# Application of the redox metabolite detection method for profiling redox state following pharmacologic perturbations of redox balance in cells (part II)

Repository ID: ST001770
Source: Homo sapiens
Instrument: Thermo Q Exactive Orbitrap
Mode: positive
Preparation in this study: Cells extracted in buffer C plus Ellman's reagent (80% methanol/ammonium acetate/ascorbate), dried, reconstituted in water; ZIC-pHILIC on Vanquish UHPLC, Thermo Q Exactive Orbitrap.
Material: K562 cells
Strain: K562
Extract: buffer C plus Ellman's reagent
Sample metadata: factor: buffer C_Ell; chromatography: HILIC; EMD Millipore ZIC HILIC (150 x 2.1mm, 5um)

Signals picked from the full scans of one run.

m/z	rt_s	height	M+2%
288.006	1190	5.8e4	-
692.563	1190	5.1e4	-
756.563	1190	5.0e4	-
544.668	1190	4.8e4	-
746.609	1192	5.6e4	-
734.587	1194	5.5e4	-
606.668	1194	4.8e4	-
838.545	1196	6.6e4	-
525.690	1196	5.5e4	-
664.632	1196	5.4e4	-
174.896	1196	5.3e4	-
900.546	1196	4.7e4	-
748.611	1196	4.6e4	-
815.566	1198	6.0e4	-
638.667	1198	6.0e4	-
665.632	1198	5.5e4	-
526.690	1201	6.1e4	-
558.663	1205	6.4e4	-
146.159	1205	6.3e4	-
146.171	1205	5.1e4	-
720.617	1205	4.8e4	-
476.718	1207	6.6e4	-
332.788	1207	5.9e4	-
478.715	1207	5.3e4	-
250.807	1207	4.8e4	-
420.751	1209	1.4e5	-
482.751	1209	7.0e4	-
544.752	1209	5.5e4	-
520.708	1209	5.2e4	-
582.707	1209	5.1e4	-
422.749	1209	4.9e4	-
338.805	1212	2.6e5	-
382.795	1212	1.0e5	-
542.690	1212	7.6e4	-
340.803	1212	7.3e4	-
460.744	1212	5.8e4	-
466.777	1212	5.3e4	-
290.799	1212	5.3e4	-
282.839	1214	4.2e5	-
284.837	1214	1.0e5	-
316.814	1214	7.3e4	-
526.716	1214	5.4e4	-
320.836	1214	4.6e4	-
322.831	1216	1.8e5	-
404.777	1216	1.0e5	-
709.933	1216	7.2e4	-
238.891	1216	6.7e4	-
444.770	1216	6.0e4	-
234.833	1216	5.8e4	-
356.806	1216	5.7e4	-
212.911	1216	5.4e4	-
366.821	1216	4.6e4	-
422.777	1216	4.5e4	-
200.894	1218	2.3e5	-
196.878	1218	8.1e4	-
300.840	1218	7.3e4	-
274.826	1218	5.3e4	-
266.865	1220	3.0e5	-
234.869	1220	9.3e4	-
388.803	1220	8.3e4	-
146.925	1220	7.9e4	-
710.077	1220	5.8e4	-
304.862	1220	4.6e4	-
306.857	1223	1.4e5	-
156.945	1223	9.3e4	-
218.859	1223	6.9e4	-
258.852	1223	5.2e4	-
428.795	1223	4.7e4	-
178.903	1225	8.6e4	-
222.917	1225	7.6e4	-
196.938	1225	6.9e4	-
372.829	1225	6.3e4	-
340.832	1225	6.1e4	-
350.847	1225	4.5e4	-
128.953	1231	6.1e5	-
710.219	1231	6.2e4	-
202.917	1234	5.1e4	-
146.171	1236	5.3e4	-
212.084	1244	5.6e4	-
212.086	1244	5.5e4	-
128.953	1249	8.8e5	-
